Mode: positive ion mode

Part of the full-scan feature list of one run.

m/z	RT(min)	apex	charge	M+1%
113.519	15.33	1.5e1	-	-
542.571	15.33	1.3e1	-	-
109.522	15.33	1.0e1	-	-
548.522	15.34	3.9e1	-	-
165.995	15.34	3.7e1	-	-
518.477	15.34	1.9e1	-	-
600.412	15.34	1.9e1	-	-
605.566	15.34	1.8e1	-	-
145.960	15.35	4.9e1	-	-
606.598	15.35	4.1e1	-	-
594.605	15.35	4.0e1	-	-
617.426	15.35	3.5e1	-	-
588.552	15.35	3.2e1	-	-
592.583	15.35	3.1e1	-	-
662.654	15.35	2.6e1	-	-
660.649	15.35	2.4e1	-	-
599.430	15.35	2.4e1	-	-
563.541	15.35	2.2e1	-	-
658.634	15.35	1.7e1	-	-
102.130	15.35	1.4e1	-	-
682.633	15.35	1.2e1	-	-
453.793	15.36	3.5e1	-	-
624.657	15.36	2.2e1	-	-
481.310	15.36	2.2e1	-	-
633.428	15.36	2.2e1	-	-
702.694	15.36	1.7e1	-	-
445.322	15.36	1.7e1	-	-
302.901	15.36	9.1e0	-	-
648.643	15.36	3.1e1	-	-
579.560	15.36	2.2e1	-	-
508.284	15.36	2.0e1	-	-
103.960	15.36	2.0e1	-	-
441.336	15.36	1.4e1	-	-
659.655	15.36	1.2e1	-	-
602.574	15.37	3.0e1	-	-
664.660	15.37	2.2e1	-	-
572.523	15.37	2.1e1	-	-
600.544	15.37	2.0e1	-	-
112.088	15.37	1.4e1	-	-
183.978	15.37	1.2e1	-	-
507.472	15.37	1.0e1	-	-
578.571	15.38	4.1e1	1	50
142.993	15.38	3.9e1	-	-
560.524	15.38	2.8e1	-	-
628.579	15.38	1.5e1	-	-
136.027	15.38	1.4e1	-	-
540.555	15.39	4.0e1	1	40
541.204	15.39	3.2e1	-	-
553.553	15.39	2.8e1	-	-
113.968	15.39	2.5e1	-	-
616.577	15.39	2.3e1	-	-
569.579	15.39	1.8e1	-	-
544.485	15.39	1.7e1	-	-
549.518	15.39	1.6e1	-	-
501.383	15.39	1.4e1	-	-
677.667	15.39	1.1e1	-	-
561.519	15.40	1.9e1	-	-
927.245	15.40	1.5e1	-	-
706.720	15.40	1.5e1	-	-
671.639	15.40	1.2e1	-	-
608.616	15.41	4.7e1	1	39
594.595	15.41	3.8e1	-	-
650.669	15.41	3.6e1	-	-
565.553	15.41	2.5e1	-	-
525.524	15.41	2.4e1	-	-
579.567	15.41	2.1e1	-	-
627.571	15.41	1.4e1	-	-
443.326	15.41	1.1e1	-	-
539.213	15.41	1.0e1	-	-
659.620	15.42	2.4e1	-	-
555.562	15.42	2.2e1	-	-
468.463	15.42	1.9e1	-	-
642.604	15.42	1.9e1	-	-
626.591	15.42	1.7e1	-	-
147.953	15.42	1.4e1	-	-
113.518	15.42	1.0e1	-	-
620.617	15.42	4.1e1	-	-
496.488	15.42	3.4e1	-	-
576.557	15.43	4.1e1	-	-
554.572	15.43	3.3e1	-	-
542.562	15.43	2.0e1	-	-
558.510	15.43	1.7e1	-	-
413.330	15.43	1.4e1	-	-
113.522	15.43	1.3e1	-	-
550.543	15.44	5.3e1	-	-
512.525	15.44	3.3e1	-	-
582.606	15.44	3.0e1	-	-
577.547	15.44	2.6e1	-	-
586.530	15.44	2.0e1	-	-
661.642	15.44	1.9e1	-	-
609.369	15.44	1.6e1	-	-
136.025	15.44	1.4e1	-	-
124.969	15.44	1.3e1	-	-
510.507	15.45	4.7e1	-	-
630.596	15.45	2.8e1	-	-
700.667	15.45	1.9e1	-	-
619.604	15.45	1.8e1	-	-
726.701	15.45	1.2e1	-	-
622.626	15.46	5.2e1	-	-
638.655	15.46	3.3e1	-	-
674.659	15.46	2.6e1	-	-
591.569	15.46	2.5e1	-	-
532.496	15.46	2.3e1	-	-
704.700	15.46	1.9e1	-	-
691.676	15.46	1.2e1	-	-
516.459	15.46	1.1e1	-	-
149.027	15.46	9.1e0	-	-
284.915	15.47	3.9e1	-	-
678.672	15.47	2.2e1	-	-
506.472	15.47	1.9e1	-	-
125.977	15.47	1.5e1	-	-
302.901	15.47	1.4e1	-	-
457.341	15.47	1.4e1	-	-
137.970	15.47	1.2e1	-	-
545.495	15.47	1.0e1	-	-
548.521	15.47	4.1e1	-	-
574.543	15.47	3.3e1	-	-
635.624	15.47	2.4e1	-	-
597.608	15.47	2.0e1	-	-
513.526	15.47	1.8e1	-	-
256.922	15.47	1.8e1	-	-
244.886	15.47	1.6e1	-	-
102.508	15.47	1.6e1	-	-
927.255	15.47	1.5e1	-	-
141.960	15.48	4.0e1	-	-
540.558	15.48	3.6e1	-	-
313.915	15.48	1.9e1	-	-
102.133	15.48	1.0e1	-	-
677.683	15.48	1.0e1	-	-
692.720	15.49	2.4e1	-	-
577.563	15.49	2.1e1	-	-
555.574	15.49	2.1e1	-	-
629.581	15.49	1.7e1	-	-
495.480	15.49	1.3e1	-	-
534.505	15.50	3.9e1	-	-
245.885	15.50	3.5e1	-	-
494.477	15.50	1.9e1	-	-
583.605	15.50	1.6e1	-	-
518.469	15.50	1.5e1	-	-
504.463	15.50	1.5e1	-	-
509.499	15.50	1.3e1	-	-
223.993	15.51	5.0e1	-	-
145.958	15.51	4.5e1	-	-
632.605	15.51	4.1e1	-	-
549.526	15.51	2.9e1	-	-
183.964	15.51	1.0e1	-	-
131.534	15.51	1.0e1	-	-
522.504	15.52	3.8e1	-	-
146.985	15.52	3.8e1	-	-
618.608	15.52	3.6e1	-	-
565.561	15.52	2.8e1	-	-
551.540	15.52	2.7e1	-	-
484.490	15.52	2.4e1	-	-
561.521	15.52	2.0e1	-	-
573.509	15.52	1.8e1	-	-
547.507	15.52	1.8e1	-	-
663.467	15.52	1.3e1	-	-
621.611	15.53	3.2e1	-	-
453.802	15.53	2.3e1	-	-
511.506	15.53	1.9e1	-	-
556.481	15.53	1.5e1	-	-
401.284	15.53	1.5e1	-	-
527.556	15.53	1.5e1	-	-
101.966	15.53	1.3e1	-	-
445.322	15.53	1.1e1	-	-
102.509	15.53	9.1e0	-	-
660.654	15.53	3.0e1	-	-
553.560	15.53	2.8e1	-	-
676.680	15.53	2.3e1	-	-
167.991	15.53	1.5e1	-	-
620.606	15.54	4.2e1	-	-
554.573	15.54	4.0e1	-	-
579.570	15.54	2.9e1	-	-
603.573	15.54	2.9e1	-	-
182.194	15.54	2.3e1	-	-
597.624	15.54	1.8e1	-	-
228.206	15.54	1.1e1	-	-
505.461	15.54	1.0e1	-	-
562.534	15.55	4.3e1	-	-
582.592	15.55	3.9e1	-	-
572.510	15.55	3.0e1	-	-
591.572	15.55	2.5e1	-	-
286.911	15.55	2.3e1	-	-
492.464	15.55	1.5e1	-	-
560.532	15.56	4.2e1	-	-
636.652	15.56	3.5e1	-	-
625.645	15.56	2.4e1	-	-
158.969	15.56	2.3e1	-	-
653.668	15.56	1.5e1	-	-
186.985	15.57	4.4e1	-	-
508.486	15.57	2.8e1	-	-
670.648	15.57	2.3e1	-	-
702.700	15.57	2.2e1	-	-
659.642	15.57	1.7e1	-	-
458.473	15.57	1.0e1	-	-
590.571	15.58	5.2e1	-	-
576.559	15.58	5.0e1	-	-
620.619	15.58	3.7e1	-	-
555.569	15.58	2.4e1	-	-
674.661	15.58	2.4e1	-	-
535.503	15.58	2.0e1	-	-
556.582	15.58	1.7e1	-	-
730.727	15.58	1.1e1	-	-
536.525	15.58	4.9e1	-	-
602.576	15.58	4.1e1	-	-
145.959	15.58	3.6e1	-	-
635.638	15.58	2.9e1	-	-
600.412	15.58	2.6e1	-	-
498.511	15.58	2.5e1	-	-
640.588	15.58	1.3e1	-	-
187.985	15.58	1.1e1	-	-
125.973	15.58	1.0e1	-	-
499.497	15.58	1.0e1	-	-
588.552	15.59	3.8e1	-	-
652.680	15.59	2.6e1	-	-
688.677	15.59	2.5e1	-	-
357.266	15.59	1.9e1	-	-
136.025	15.59	1.2e1	-	-
574.536	15.60	4.1e1	-	-
142.996	15.60	3.6e1	-	-
117.963	15.60	2.4e1	-	-
528.555	15.60	1.9e1	-	-
250.184	15.60	9.1e0	-	-
576.549	15.61	4.8e1	-	-
524.521	15.61	4.6e1	-	-
522.510	15.61	3.6e1	-	-
565.553	15.61	3.2e1	-	-
672.651	15.61	3.1e1	-	-
607.595	15.61	3.0e1	-	-
581.582	15.61	2.6e1	-	-
537.525	15.61	2.5e1	-	-
671.643	15.61	2.0e1	-	-
556.588	15.61	2.0e1	-	-
495.475	15.61	1.7e1	-	-
706.738	15.61	1.4e1	-	-
610.622	15.62	4.2e1	-	-
567.572	15.62	3.6e1	-	-
582.603	15.62	3.4e1	-	-
591.577	15.62	2.8e1	-	-
617.426	15.62	2.8e1	-	-
618.430	15.62	2.6e1	-	-
575.528	15.62	2.3e1	-	-
500.525	15.62	1.8e1	-	-
548.524	15.63	4.5e1	-	-
664.680	15.63	3.6e1	-	-
646.624	15.63	3.4e1	-	-
660.645	15.63	3.4e1	1	65
114.020	15.63	2.1e1	-	-
654.615	15.63	1.9e1	-	-
686.668	15.63	1.5e1	-	-
385.287	15.63	1.4e1	-	-
496.482	15.64	3.5e1	-	-
105.958	15.64	1.4e1	-	-
616.426	15.64	1.3e1	-	-
572.525	15.64	2.8e1	-	-
138.981	15.64	2.6e1	-	-
511.505	15.64	2.0e1	-	-
701.682	15.64	1.5e1	-	-
533.474	15.64	1.2e1	-	-
553.549	15.65	3.4e1	-	-
527.540	15.65	1.9e1	-	-
511.514	15.65	1.8e1	-	-
714.691	15.65	1.7e1	2	122
413.284	15.65	1.6e1	-	-
643.614	15.65	1.5e1	-	-
689.682	15.65	1.4e1	-	-
554.564	15.66	5.0e1	-	-
526.544	15.66	3.7e1	-	-
520.492	15.66	2.5e1	-	-
625.636	15.66	2.2e1	-	-
547.496	15.66	2.2e1	-	-
684.624	15.66	1.9e1	-	-
680.680	15.66	1.7e1	-	-
101.967	15.66	1.0e1	-	-
596.609	15.67	4.0e1	-	-
556.592	15.67	2.7e1	-	-
541.562	15.67	2.3e1	-	-
659.628	15.67	2.0e1	-	-
643.603	15.67	1.7e1	-	-
657.612	15.67	1.6e1	-	-
671.619	15.67	1.6e1	-	-
636.646	15.68	4.9e1	-	-
165.995	15.68	3.0e1	-	-
600.559	15.68	2.7e1	-	-
521.497	15.68	2.0e1	-	-
604.584	15.69	5.3e1	-	-
588.547	15.69	3.9e1	-	-
579.571	15.69	3.4e1	-	-
662.667	15.69	3.3e1	-	-
652.667	15.69	2.7e1	-	-
508.500	15.69	2.5e1	-	-
484.486	15.69	2.4e1	-	-
614.579	15.69	2.3e1	-	-
937.587	15.69	4.6e1	-	-
512.521	15.69	3.5e1	-	-
496.495	15.69	3.1e1	-	-
572.518	15.69	2.5e1	-	-
571.494	15.69	2.0e1	-	-
665.691	15.69	2.0e1	-	-
112.084	15.69	1.3e1	-	-
536.517	15.70	4.7e1	-	-
631.588	15.70	3.0e1	-	-
621.621	15.70	3.0e1	-	-
555.576	15.70	2.5e1	-	-
535.510	15.70	2.2e1	-	-
509.489	15.70	1.9e1	-	-
100.958	15.70	1.4e1	-	-
591.562	15.71	4.0e1	-	-
638.657	15.71	3.2e1	-	-
541.555	15.71	2.1e1	-	-
357.265	15.71	1.9e1	-	-
525.518	15.71	1.7e1	-	-
533.492	15.71	1.7e1	-	-
486.275	15.71	1.3e1	-	-
341.277	15.71	1.0e1	-	-
588.562	15.72	3.7e1	-	-
607.598	15.72	3.7e1	-	-
644.615	15.72	3.7e1	-	-
610.635	15.72	3.5e1	-	-
605.586	15.72	3.4e1	-	-
702.686	15.72	2.7e1	-	-
642.600	15.72	2.4e1	-	-
245.887	15.72	2.2e1	-	-
632.617	15.73	4.6e1	-	-
660.655	15.73	3.6e1	-	-
932.634	15.73	3.5e1	1	66
546.513	15.73	2.6e1	-	-
656.613	15.73	2.2e1	-	-
584.617	15.73	2.1e1	-	-
627.581	15.73	2.1e1	-	-
687.653	15.73	1.9e1	-	-
939.615	15.73	1.7e1	-	-
453.788	15.73	1.5e1	-	-
183.973	15.73	1.2e1	-	-
576.557	15.74	5.3e1	-	-
524.513	15.74	4.3e1	-	-
284.920	15.74	2.4e1	-	-
597.629	15.74	2.2e1	-	-
401.287	15.74	2.1e1	-	-
158.966	15.74	1.2e1	-	-
522.504	15.75	5.0e1	-	-
569.586	15.75	2.4e1	-	-
558.521	15.75	2.0e1	-	-
528.563	15.75	1.8e1	-	-
730.700	15.75	1.6e1	-	-
494.812	15.75	1.1e1	-	-
616.578	15.75	4.2e1	-	-
560.524	15.75	4.2e1	-	-
565.556	15.75	3.6e1	-	-
570.601	15.75	2.7e1	-	-
642.587	15.75	1.8e1	-	-
620.620	15.76	5.3e1	-	-
633.615	15.76	3.5e1	-	-
651.670	15.76	3.0e1	-	-
673.643	15.76	2.3e1	-	-
698.658	15.76	1.9e1	-	-
662.669	15.77	3.9e1	-	-
588.546	15.77	3.6e1	-	-
658.638	15.77	3.1e1	-	-
645.602	15.77	3.0e1	-	-
553.548	15.77	3.0e1	-	-
529.410	15.77	1.6e1	-	-
667.693	15.77	1.3e1	-	-
663.470	15.77	1.2e1	-	-
536.526	15.78	5.0e1	-	-
574.532	15.78	4.2e1	-	-
532.495	15.78	2.7e1	-	-
927.255	15.78	2.3e1	-	-
518.470	15.78	2.1e1	-	-
700.682	15.78	1.9e1	-	-
103.958	15.78	1.6e1	-	-
117.965	15.78	1.6e1	-	-
559.508	15.78	1.4e1	-	-
716.700	15.78	1.4e1	-	-
550.540	15.79	5.1e1	-	-
600.542	15.79	3.7e1	-	-
644.601	15.79	3.1e1	-	-
182.192	15.79	3.0e1	-	-
614.573	15.79	2.7e1	-	-
627.556	15.79	2.4e1	-	-
549.519	15.79	2.3e1	-	-
643.597	15.79	2.2e1	-	-
656.606	15.79	2.1e1	-	-
598.531	15.79	2.1e1	-	-
612.645	15.79	2.0e1	-	-
504.466	15.79	1.2e1	-	-
502.439	15.79	1.1e1	-	-
182.965	15.80	4.4e1	-	-
508.488	15.80	3.1e1	-	-
407.335	15.80	2.9e1	-	-
486.500	15.80	1.2e1	-	-
593.592	15.80	4.5e1	-	-
524.521	15.80	4.2e1	-	-
526.529	15.80	4.0e1	-	-
603.558	15.80	2.9e1	-	-
629.587	15.80	2.4e1	-	-
357.265	15.80	2.4e1	-	-
655.595	15.80	1.9e1	-	-
429.402	15.80	1.4e1	-	-
397.218	15.81	4.1e1	-	-
